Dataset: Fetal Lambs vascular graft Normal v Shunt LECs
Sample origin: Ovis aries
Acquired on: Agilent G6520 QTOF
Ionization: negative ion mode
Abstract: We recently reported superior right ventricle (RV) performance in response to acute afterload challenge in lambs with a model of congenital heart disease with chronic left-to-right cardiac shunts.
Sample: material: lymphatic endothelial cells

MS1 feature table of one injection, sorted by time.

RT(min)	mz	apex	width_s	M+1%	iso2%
13.98	194.988	8.1e2	8	-	-
14.00	1015.989	8.5e2	245	-	-
14.03	396.839	9.5e2	51	-	-
14.03	177.040	8.1e2	41	-	-
14.06	173.957	1.5e3	108	-	-
14.06	199.169	1.3e3	146	-	-
14.08	414.814	9.8e2	79	-	-
14.08	1031.016	8.8e2	30	-	-
14.13	116.959	9.7e2	29	-	-
14.13	400.793	8.7e2	7	-	-
14.15	174.961	1.3e3	14	-	-
14.15	286.909	9.7e2	12	-	-
14.15	325.188	8.0e2	13	-	-
14.16	235.180	9.0e2	26	-	-
14.16	233.923	8.1e2	11	-	-
14.18	192.886	8.2e2	23	-	-
14.21	706.994	1.6e3	111	-	-
14.21	286.913	8.7e2	22	-	-
14.21	325.183	8.2e2	20	-	-
14.21	400.799	8.0e2	10	-	-
14.25	424.839	9.5e2	61	-	-
14.25	396.217	8.4e2	67	-	-
14.26	174.957	1.1e3	14	-	-
14.26	407.276	8.1e2	44	-	-
14.28	780.027	1.2e3	85	-	-
14.30	171.136	1.3e3	11	-	-
14.30	168.835	8.5e2	17	-	-
14.30	394.847	8.4e2	27	-	-
14.31	282.255	1.1e3	10	-	-
14.33	258.918	1.0e3	42	-	-
14.35	138.939	9.6e2	70	-	-
14.35	227.200	8.1e2	4	-	-
14.36	233.044	8.2e2	29	-	-
14.38	422.837	9.5e2	8	-	-
14.41	176.995	8.3e2	11	-	-
14.43	165.014	9.1e2	18	-	-
14.43	420.845	8.4e2	11	-	-
14.50	284.269	8.6e2	18	-	-
14.51	201.027	1.1e3	6	-	-
14.51	116.929	8.8e2	36	-	-
14.53	282.251	1.3e3	79	-	-
14.53	258.920	1.3e3	35	-	-
14.53	156.946	9.1e2	82	-	-
14.56	192.886	9.5e2	13	-	-
14.56	234.923	8.6e2	13	-	-
14.56	149.003	8.0e2	27	-	-
14.60	422.847	1.1e3	15	-	-
14.61	408.852	1.0e3	16	-	-
14.66	445.220	8.0e2	12	-	-
14.68	182.861	8.5e2	22	-	-
14.68	208.935	8.0e2	20	-	-
14.73	422.841	1.2e3	35	-	-
14.76	192.888	9.5e2	22	-	-
14.76	408.855	9.5e2	32	-	-
14.78	424.833	1.0e3	13	-	-
14.80	407.278	1.1e3	38	-	-
14.80	581.367	9.8e2	126	-	-
14.80	420.853	8.2e2	30	-	-
14.80	969.000	8.0e2	60	-	-
14.81	178.977	1.5e3	10	-	-
14.81	155.945	1.2e3	13	-	-
14.83	176.045	1.3e3	114	-	-
14.83	236.004	8.5e2	13	-	-
14.85	282.251	1.1e3	12	-	-
14.85	412.828	1.1e3	17	-	-
14.88	116.956	8.5e2	6	-	-
14.90	252.902	1.2e3	163	-	-
14.90	233.923	1.0e3	35	-	-
14.90	300.991	8.8e2	74	-	-
14.91	310.901	1.2e3	102	-	-
14.91	394.843	9.8e2	33	-	-
14.91	396.846	8.4e2	24	-	-
14.93	424.840	9.4e2	5	-	-
14.95	170.832	1.2e3	90	-	-
14.95	116.960	8.7e2	11	-	-
14.96	256.898	9.4e2	35	-	-
14.96	176.992	8.4e2	9	-	-
15.00	352.857	8.9e2	10	-	-
15.00	233.044	8.4e2	19	-	-
15.03	325.182	1.0e3	26	-	-
15.03	274.881	8.5e2	19	41	-
15.05	258.916	1.3e3	8	-	-
15.05	155.945	9.2e2	5	-	-
15.06	286.910	1.5e3	6	-	-
15.06	396.853	8.9e2	13	-	-
15.08	165.012	1.1e3	17	-	-
15.08	438.854	8.5e2	16	-	-
15.10	233.927	9.8e2	8	-	-
15.10	325.185	9.5e2	19	-	-
15.10	350.849	9.0e2	11	-	-
15.13	178.977	1.4e3	13	-	-
15.15	286.913	1.6e3	11	-	-
15.15	174.957	1.4e3	69	-	-
15.15	410.839	1.0e3	10	-	-
15.16	256.895	1.1e3	13	-	-
15.16	396.846	9.3e2	6	-	-
15.16	414.814	8.5e2	8	-	-
15.18	350.855	8.5e2	21	-	-
15.21	330.981	1.0e3	19	-	-
15.23	379.216	9.5e2	16	-	-
